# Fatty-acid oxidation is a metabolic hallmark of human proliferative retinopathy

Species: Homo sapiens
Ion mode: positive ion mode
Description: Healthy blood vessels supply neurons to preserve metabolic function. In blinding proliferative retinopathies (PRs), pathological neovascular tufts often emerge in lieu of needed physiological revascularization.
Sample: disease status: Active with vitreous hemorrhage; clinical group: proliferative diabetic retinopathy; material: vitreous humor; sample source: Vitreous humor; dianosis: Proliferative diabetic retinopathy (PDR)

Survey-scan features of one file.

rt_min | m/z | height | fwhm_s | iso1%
4.93 | 133.101 | 2.9e5 | 6 | 16
4.93 | 427.109 | 2.9e5 | 4 | -
4.93 | 175.002 | 2.7e5 | 5 | -
4.93 | 261.094 | 2.2e5 | 5 | -
4.93 | 127.061 | 1.6e5 | 6 | -
4.93 | 77.039 | 1.3e5 | 3 | -
4.93 | 244.093 | 1.2e5 | 5 | -
4.93 | 332.096 | 1.2e5 | 4 | -
4.93 | 307.026 | 1.2e5 | 5 | -
4.94 | 233.063 | 5.1e5 | 6 | 12
4.94 | 259.104 | 4.4e5 | 6 | 10
4.94 | 277.089 | 2.7e5 | 7 | -
4.94 | 559.151 | 1.9e5 | 4 | 25
4.95 | 307.044 | 5.7e5 | 5 | 10
4.95 | 123.047 | 1.3e5 | 6 | -
4.96 | 211.069 | 1.3e5 | 7 | -
4.97 | 199.108 | 8.2e5 | 6 | 8
4.97 | 159.030 | 4.5e5 | 4 | -
4.98 | 123.092 | 6.7e5 | 41 | -
4.98 | 364.121 | 2.6e5 | 2 | -
4.98 | 281.086 | 1.6e5 | 5 | -
4.98 | 266.075 | 1.6e5 | 5 | -
4.99 | 219.026 | 1.4e5 | 20 | -
5.00 | 223.988 | 7.5e5 | 85 | 7
5.00 | 449.149 | 4.0e5 | 3 | 24
5.00 | 185.092 | 3.8e5 | 6 | -
5.00 | 216.085 | 1.6e6 | 6 | -
5.00 | 137.027 | 3.1e5 | 7 | -
5.00 | 119.016 | 2.2e5 | 8 | -
5.00 | 466.175 | 1.7e5 | 3 | -
5.00 | 411.319 | 1.5e5 | 5 | 58
5.01 | 182.962 | 2.0e5 | 77 | -
5.03 | 130.086 | 1.4e5 | 31 | -
5.04 | 214.094 | 2.5e5 | 11 | 10
5.04 | 128.107 | 2.4e5 | 8 | -
5.04 | 77.039 | 1.2e5 | 5 | -
5.06 | 192.105 | 1.8e5 | 5 | -
5.06 | 213.123 | 1.2e5 | 6 | -
5.07 | 172.956 | 1.6e6 | 3 | -
5.07 | 138.995 | 9.6e5 | 3 | -
